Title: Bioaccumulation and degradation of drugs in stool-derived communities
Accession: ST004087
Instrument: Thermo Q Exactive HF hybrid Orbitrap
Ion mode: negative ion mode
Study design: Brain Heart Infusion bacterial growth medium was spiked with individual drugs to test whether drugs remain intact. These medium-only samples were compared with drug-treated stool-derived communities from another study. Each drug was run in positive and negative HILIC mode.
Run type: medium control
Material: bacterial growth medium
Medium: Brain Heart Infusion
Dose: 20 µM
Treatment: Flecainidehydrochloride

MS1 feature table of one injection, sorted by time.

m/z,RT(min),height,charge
281.076,1.72,1.3e5,-
220.065,1.72,1.3e5,-
508.216,1.73,1.4e6,-
476.179,1.73,7.2e5,1
201.088,1.73,6.6e5,-
567.196,1.73,6.0e5,1
471.185,1.73,3.8e5,-
141.019,1.73,3.0e5,-
490.194,1.73,2.9e5,-
488.179,1.73,2.8e5,-
347.111,1.73,2.2e5,-
475.159,1.73,2.0e5,-
312.997,1.73,1.7e5,-
465.072,1.73,1.5e5,-
407.017,1.73,1.3e5,-
155.082,1.74,6.9e5,-
305.042,1.74,3.2e5,-
453.072,1.74,2.6e5,-
358.198,1.74,2.5e5,-
352.048,1.74,1.4e5,-
78.275,1.74,1.4e5,-
198.088,1.74,1.5e6,-
78.025,1.74,1.2e6,-
188.002,1.74,1.0e6,-
78.023,1.74,9.9e5,-
191.049,1.74,9.4e5,-
148.043,1.74,9.0e5,-
512.157,1.74,7.6e5,1
399.152,1.74,6.9e5,-
167.082,1.74,5.2e5,-
383.132,1.74,4.3e5,-
411.152,1.74,4.2e5,-
139.050,1.74,4.0e5,-
540.176,1.74,3.7e5,-
200.069,1.74,3.5e5,-
201.034,1.74,2.5e5,-
413.168,1.74,2.4e5,-
313.650,1.74,2.1e5,-
349.075,1.74,2.1e5,-
310.551,1.74,1.9e5,-
78.274,1.74,1.8e5,-
373.123,1.74,1.8e5,-
116.544,1.74,1.7e5,-
292.083,1.74,1.6e5,-
181.061,1.74,1.4e5,-
341.135,1.74,1.4e5,-
281.088,1.75,1.2e6,1
458.146,1.75,5.7e5,-
509.220,1.75,3.7e5,-
408.117,1.75,3.5e5,-
350.051,1.75,3.2e5,-
267.060,1.75,2.8e5,-
421.134,1.75,2.4e5,-
364.067,1.75,2.3e5,-
299.125,1.75,2.2e5,-
116.542,1.75,1.8e5,-
541.172,1.76,1.2e6,1
321.109,1.76,9.7e5,-
61.987,1.76,7.3e5,-
329.135,1.76,7.2e5,-
366.014,1.76,7.1e5,-
411.225,1.76,5.8e5,1
298.997,1.76,5.8e5,-
354.106,1.76,4.7e5,-
474.094,1.76,4.6e5,-
127.050,1.76,2.8e5,-
273.146,1.76,2.4e5,-
247.039,1.76,2.4e5,-
281.026,1.76,2.1e5,-
310.997,1.76,1.9e5,-
328.151,1.76,1.6e5,-
165.075,1.76,1.5e5,-
323.014,1.76,1.4e5,-
167.001,1.76,1.4e5,-
271.021,1.76,1.3e5,-
291.099,1.76,1.0e6,-
328.188,1.76,9.3e5,-
526.227,1.76,4.6e5,-
136.991,1.76,4.6e5,-
362.092,1.76,4.3e5,-
358.145,1.76,4.1e5,-
412.020,1.76,2.8e5,-
190.072,1.76,2.3e5,-
290.034,1.76,2.3e5,-
202.018,1.76,2.0e5,-
368.183,1.76,1.8e5,-
192.033,1.76,1.6e5,-
263.104,1.76,1.5e5,-
404.088,1.76,1.4e5,-
187.018,1.77,2.4e5,-
141.019,1.77,1.7e5,-
190.018,1.77,1.3e5,-
428.143,1.78,3.2e5,-
386.132,1.78,2.5e5,-
425.143,1.78,1.9e5,-
542.201,1.78,1.7e5,-
453.211,1.78,1.5e5,-
75.008,1.79,1.3e6,-
290.115,1.79,6.5e5,1
348.178,1.79,4.0e5,-
